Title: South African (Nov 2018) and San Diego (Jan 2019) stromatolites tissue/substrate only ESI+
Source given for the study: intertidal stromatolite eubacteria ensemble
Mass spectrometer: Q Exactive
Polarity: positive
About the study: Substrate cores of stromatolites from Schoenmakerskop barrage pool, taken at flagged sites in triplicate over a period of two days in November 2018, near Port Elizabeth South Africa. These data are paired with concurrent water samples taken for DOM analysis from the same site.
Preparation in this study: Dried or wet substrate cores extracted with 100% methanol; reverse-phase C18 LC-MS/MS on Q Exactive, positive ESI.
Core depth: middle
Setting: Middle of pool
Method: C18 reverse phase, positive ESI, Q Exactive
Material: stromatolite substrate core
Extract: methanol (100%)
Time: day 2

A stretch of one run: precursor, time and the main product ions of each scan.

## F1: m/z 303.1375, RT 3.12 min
<moz>285.1233 257.1284 243.1130 159.0918 229.1334 228.0890 214.1215 90.9765 215.0803 249.1836 259.1429 95.0856 200.1070 212.1072</moz>
<I>100 90 27 16 16 6 4 3 3 3 3 3 3 3</I>

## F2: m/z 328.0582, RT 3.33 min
<moz>328.0578 169.0975 225.1606 157.0970 88.0756 211.1436 272.0013 232.7668 83.8889</moz>
<I>100 13 12 12 7 7 5 5 4</I>

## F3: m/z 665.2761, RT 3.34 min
<moz>577.1752 534.1568 549.1799 546.1580 518.1623 490.1685 545.1449 517.1535 89.1073 521.1826</moz>
<I>100 81 54 12 8 8 6 5 4 3</I>

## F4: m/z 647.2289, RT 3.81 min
<moz>647.2289 615.2047 342.1241 274.0869 196.1682</moz>
<I>100 15 12 6 4</I>

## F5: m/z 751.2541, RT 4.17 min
<moz>471.1330 751.2540 134.0599 612.1924 160.0760 281.1289 518.1639 107.0489 413.1299 414.1361 439.1055 279.1122 517.1523 488.0547</moz>
<I>100 92 33 30 24 22 21 18 17 15 12 11 10 9</I>

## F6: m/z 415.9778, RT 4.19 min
<moz>415.9776 261.0784 233.0835 288.0655 260.0704 168.0443 289.0739 246.9240 397.9693 204.0809 205.0887 220.0753 387.9799 243.0670</moz>
<I>100 27 23 13 10 9 5 3 3 3 2 2 2 1</I>

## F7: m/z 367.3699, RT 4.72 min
<moz>308.2944 367.3684 114.1024 350.3163 307.3101 81.0700 135.1168 115.0864 219.2112 121.1009 83.0855 95.0854 266.2467 237.2215</moz>
<I>100 60 13 12 7 4 4 4 3 3 3 3 2 2</I>

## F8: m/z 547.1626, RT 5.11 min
<moz>547.1618 519.1686 491.1744 518.1573 398.1415 397.1334 490.1645 502.1633 425.1276 396.1253 426.1322 401.1232 489.1584 473.1634</moz>
<I>100 56 23 11 9 7 6 4 2 2 2 2 2 1</I>

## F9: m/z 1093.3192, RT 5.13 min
<moz>547.1638 519.1694 491.1745 546.1571 398.1429 397.1330 518.1605 501.1575 490.1676</moz>
<I>100 51 22 18 6 5 4 3 3</I>

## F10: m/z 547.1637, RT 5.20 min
<moz>547.1633 519.1694 491.1748 398.1415 397.1335 490.1666 518.1581 396.1245 502.1645 474.1731 473.1672 412.1223 489.1585 425.1268</moz>
<I>100 75 36 14 10 6 5 3 3 2 2 2 2 2</I>

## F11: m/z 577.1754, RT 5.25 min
<moz>534.1570 577.1759 549.1802 546.1581 490.1662 518.1611 545.1475 517.1545 533.1485 506.1613 489.1629 549.2665</moz>
<I>100 65 63 19 11 11 7 7 5 3 3 2</I>

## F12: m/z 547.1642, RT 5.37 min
<moz>547.1629 519.1694 491.1751 398.1422 397.1324 490.1660 518.1580 343.2220 396.1251 473.1607 489.1608 501.1567 412.1206 385.1337</moz>
<I>100 84 38 14 11 6 5 4 3 3 3 3 2 2</I>

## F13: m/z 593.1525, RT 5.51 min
<moz>546.1567 547.1650 545.1495 517.1511 529.1538 518.1629</moz>
<I>100 16 12 7 4 3</I>

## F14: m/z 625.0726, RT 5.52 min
<moz>625.0709 597.0778 569.0833 490.1650 398.1409 397.1303 80.9480 389.1539 150.9231</moz>
<I>100 67 24 10 7 6 5 5 4</I>

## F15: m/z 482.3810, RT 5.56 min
<moz>395.3130 482.3812 379.3179</moz>
<I>100 34 30</I>

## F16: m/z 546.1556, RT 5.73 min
<moz>546.1551 517.1534 518.1614 490.1636 529.1519 489.1564 501.1573 425.1281 400.1197 500.1473 397.1339 199.1257 516.1461 473.1643</moz>
<I>100 19 19 12 7 5 5 4 3 3 2 1 1 1</I>

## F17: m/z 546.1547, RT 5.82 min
<moz>546.1552 518.1620 517.1545 490.1626 501.1556 529.1513 489.1593 400.1190 425.1279 500.1527 139.9751 541.6442 183.9321</moz>
<I>100 18 17 10 8 6 5 3 3 2 2 2 2</I>

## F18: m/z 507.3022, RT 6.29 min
<moz>97.0284 507.3021 194.9995 237.0100 164.9893 104.9679 138.9734 218.9997 152.0565</moz>
<I>100 92 25 16 5 5 3 3 2</I>

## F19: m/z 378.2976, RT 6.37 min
<moz>378.2975 195.9707 263.9585 90.9767 365.3499 259.8980 172.0352 159.8766 119.1569</moz>
<I>100 25 12 12 6 6 5 5 5</I>

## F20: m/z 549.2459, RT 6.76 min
<moz>549.2468 97.0284 521.2536 493.2591 421.2379 433.2021 476.2175 461.1933 420.2296 194.9987 218.9992 537.2912 531.2329 79.9037</moz>
<I>100 41 19 11 7 6 6 4 4 3 3 3 3 3</I>

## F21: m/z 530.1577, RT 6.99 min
<moz>530.1606 501.1595 502.1687 474.1692 473.1632 261.7805 433.0114 274.2760 154.1551 150.0043 109.8593 177.7832 79.8835</moz>
<I>100 18 18 9 4 4 4 4 3 3 3 3 3</I>

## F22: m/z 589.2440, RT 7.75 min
<moz>589.2452 513.2239 485.2339 457.2386 529.2235 545.2546 483.2142 571.9111 301.2166 268.9028 155.1376 90.9137</moz>
<I>100 13 11 9 9 8 6 5 5 4 4 4</I>

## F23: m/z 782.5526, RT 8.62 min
<moz>782.5500 693.5381 765.5182 634.5019 747.5124 750.5524 236.1494 171.0382 249.0918 109.8552 78.1133</moz>
<I>100 37 16 10 9 7 6 5 5 4 4</I>

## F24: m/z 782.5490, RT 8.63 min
<moz>782.5504 693.5380 765.5262 747.5119 691.5227 236.1487 91.8689 652.5106 634.4979 703.5214 91.8639 151.9679</moz>
<I>100 32 18 11 9 5 5 5 4 4 3 3</I>

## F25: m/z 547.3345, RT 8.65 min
<moz>547.3387 111.0439 269.0358 421.2961 258.0071</moz>
<I>100 15 12 4 3</I>

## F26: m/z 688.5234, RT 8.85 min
<moz>688.5223 574.4436 137.0681 334.2341 448.3142 431.2852 671.4908 314.3612 180.8549 323.0370 235.8722 124.9807</moz>
<I>100 80 25 15 9 8 6 5 4 4 4 4</I>

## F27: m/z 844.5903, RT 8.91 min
<moz>723.5181 347.2196 757.5208 727.5094 699.5178 844.5936 459.2732 741.5215 140.0676 708.3977 453.3905 477.9927 429.9310 214.0558</moz>
<I>100 66 28 18 17 14 10 7 6 5 5 5 5 5</I>

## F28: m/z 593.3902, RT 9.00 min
<moz>525.4120 547.3929 335.2440 353.2548 124.0063 352.2511 334.2412 575.4520 109.1013 529.3826 462.0751 464.7853 88.9073 291.7463</moz>
<I>100 25 24 18 17 14 13 12 6 4 4 4 4 3</I>

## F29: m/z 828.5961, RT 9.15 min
<moz>741.5267 347.2189 828.5892 459.2709 587.4265 184.0734 725.5327 769.5259 113.0595 820.5366 82.0188 85.0288 277.7506 736.0056</moz>
<I>100 34 18 7 7 5 5 3 3 3 3 2 2 2</I>

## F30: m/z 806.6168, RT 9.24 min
<moz>788.6029 236.1492 500.3947 524.3569 482.3834 144.1020 506.3477 806.6081 289.2161 162.1123 91.8672 165.1278 84.0807 93.9625</moz>
<I>100 84 25 24 18 12 10 6 5 4 4 3 3 3</I>
